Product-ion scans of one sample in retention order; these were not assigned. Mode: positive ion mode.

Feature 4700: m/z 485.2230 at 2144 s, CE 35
468.3224	100
450.2012	16
357.2286	13
467.4108	13
476.9626	12
339.2789	11
323.3619	11
405.3490	9
320.9445	8
438.2190	7
324.3462	7
169.9536	7
310.0376	6
444.4571	6
340.1622	6
306.1460	5
466.4063	4

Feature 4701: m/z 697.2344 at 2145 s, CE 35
503.1275	100
521.1096	38
679.3094	37
315.1185	34
678.4057	34
491.3047	26
297.2058	24
359.3265	15
636.9532	15
623.7028	14
660.8167	13
472.8805	12
273.2018	12
547.4158	11
525.5567	11
674.4629	10
545.0519	9
615.5278	9
652.2203	9
687.8007	8
405.1419	8
251.1044	8
663.5023	7
237.0578	6
653.6198	6
353.2055	5
448.2130	5
535.2225	5
329.3969	4

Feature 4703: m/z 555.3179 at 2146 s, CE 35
305.2155	100
537.3923	31
234.1683	26
306.2929	17
538.3962	10

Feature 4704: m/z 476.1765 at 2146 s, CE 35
279.1414	100
165.0527	85
458.2236	37
146.9798	30
189.0521	27
312.0598	27
326.2825	19
207.1139	17
297.0748	16
440.8254	13
344.2499	13
309.2381	11
260.9701	10
243.1136	9
326.9706	9
150.1035	7
295.0908	6
456.4718	6
258.9095	4

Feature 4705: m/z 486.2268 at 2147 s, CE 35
468.2563	100
321.7818	13
170.0480	10
151.9868	9
357.2145	8
339.0977	7
450.4101	7
477.2457	6
470.9024	5

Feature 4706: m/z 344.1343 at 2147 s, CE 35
164.9727	100
146.9238	68
308.8862	22
179.9623	12
182.0144	11
327.2769	8
326.1950	8
280.1529	5

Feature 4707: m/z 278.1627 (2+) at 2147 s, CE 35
379.3206	100
177.0042	97

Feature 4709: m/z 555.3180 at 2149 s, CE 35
305.2374	100
537.4227	30
234.1872	26
306.2646	14
538.3968	10

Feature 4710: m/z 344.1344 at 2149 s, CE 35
164.9512	100
146.9933	62
308.9919	17
180.0134	11
181.9500	8
327.2445	6
326.2035	4

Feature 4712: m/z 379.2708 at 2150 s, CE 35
305.2146	100
129.0941	22
361.2715	21
245.0862	6
112.0430	5

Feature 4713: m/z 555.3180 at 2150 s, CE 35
306.2450	100
305.2024	70
538.4069	58
234.1080	26
235.1284	19
539.4901	13
307.3325	11

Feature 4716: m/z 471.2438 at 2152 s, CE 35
453.3575	100
435.0852	41
309.0416	40
427.2120	30
353.9440	29
213.0209	25
439.5155	23
336.4079	21
406.8791	20
331.0033	18
425.3789	17
396.1494	16
291.2631	16
391.4567	16
307.2286	12

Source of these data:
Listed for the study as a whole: Petroselinum crispum, blank sample
Acquired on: LTQ-FT (Thermo Fisher Scientific)
Run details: organism: Petroselinum crispum; treatment: cultivation shelf grown; tissue: root
Project: LC-MS analysis of parsley
